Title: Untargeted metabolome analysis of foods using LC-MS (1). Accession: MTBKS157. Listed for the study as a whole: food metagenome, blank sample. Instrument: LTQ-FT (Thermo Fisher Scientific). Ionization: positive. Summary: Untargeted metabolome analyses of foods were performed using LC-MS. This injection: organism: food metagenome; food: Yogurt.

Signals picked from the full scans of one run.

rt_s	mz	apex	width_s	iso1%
598	481.776	6.0e4	19	-
600	843.093	1.9e5	41	-
600	519.210	1.8e5	38	-
600	614.737	1.8e5	36	-
600	613.794	1.6e5	15	-
600	560.320	1.3e5	36	-
600	673.218	1.3e5	38	-
600	675.747	1.1e5	38	-
600	1122.354	1.0e5	36	-
600	481.132	1.0e5	36	-
600	613.862	1.0e5	12	37
600	394.590	9.8e4	10	-
600	847.063	9.6e4	36	-
600	424.940	9.3e4	29	-
600	839.160	8.5e4	36	-
600	483.905	8.3e4	41	-
600	398.426	8.2e4	10	-
600	1353.989	7.2e4	39	-
600	512.406	7.2e4	12	60
600	482.099	7.1e4	36	-
600	1348.910	7.0e4	34	-
600	483.070	6.9e4	38	-
600	674.480	6.8e4	34	-
600	479.849	6.8e4	38	-
600	671.961	6.8e4	36	-
600	559.448	6.2e4	41	-
600	518.088	6.1e4	36	-
601	455.416	9.3e4	7	67
641	750.786	9.0e4	23	11
641	598.837	7.8e4	26	-
641	970.724	6.6e4	19	17
641	886.762	6.2e4	16	15
643	614.811	1.4e5	28	-
643	766.760	1.3e5	26	-
643	682.799	1.3e5	26	-
643	918.709	9.9e4	22	20
643	834.748	9.9e4	26	18
643	530.849	9.3e4	28	-
643	902.736	8.3e4	21	18
643	986.698	8.2e4	19	21
643	666.825	7.4e4	21	-
643	818.774	7.4e4	21	16
643	1070.660	6.2e4	26	26
645	698.772	1.3e5	28	-
645	850.722	1.1e5	28	29
646	546.823	1.2e5	28	-
646	258.899	8.4e4	12	-
646	462.862	7.7e4	30	-
648	394.874	8.5e4	30	-
650	934.684	8.5e4	26	-
651	326.887	1.0e5	33	-
653	478.836	1.1e5	29	-
655	866.696	9.7e4	26	-
655	1002.672	6.8e4	26	-
656	646.759	1.5e5	24	13
656	782.734	1.3e5	26	21
658	714.747	1.4e5	28	17
660	562.797	1.5e5	28	10
660	630.785	1.4e5	28	-
660	426.822	1.2e5	21	-
660	690.495	6.8e4	34	-
660	578.867	6.6e4	10	-
660	798.804	6.2e4	10	-
661	410.848	1.5e5	26	-
661	342.861	1.2e5	28	-
661	798.709	1.2e5	24	-
661	494.810	1.2e5	26	-
661	258.899	1.1e5	15	-
661	662.733	1.0e5	19	-
661	882.670	7.8e4	20	-
661	594.745	6.9e4	19	-
661	950.659	6.1e4	26	-
663	578.771	1.4e5	22	-
663	730.720	1.4e5	22	23
663	510.784	1.2e5	22	-
663	274.873	1.1e5	24	-
663	814.682	8.0e4	19	29
663	746.695	6.9e4	10	-
663	613.778	6.5e4	18	-
663	966.633	6.3e4	19	-
665	358.835	8.7e4	30	-
665	619.894	8.3e4	7	-
665	635.868	7.6e4	9	-
665	513.950	7.5e4	7	-
665	567.880	7.5e4	9	-
665	703.855	7.2e4	7	-
665	551.907	6.7e4	9	-
665	445.963	6.5e4	10	-
665	855.805	6.5e4	7	-
665	362.001	6.2e4	8	-
665	787.817	6.1e4	9	-
667	529.924	8.1e4	10	-
668	613.793	9.1e4	17	-
668	584.737	7.5e4	11	-
668	424.941	6.2e4	43	-
668	432.788	6.1e4	11	-
672	326.845	7.0e4	10	-
672	636.709	6.5e4	10	-
672	652.682	6.2e4	10	-
675	611.120	8.0e4	11	-
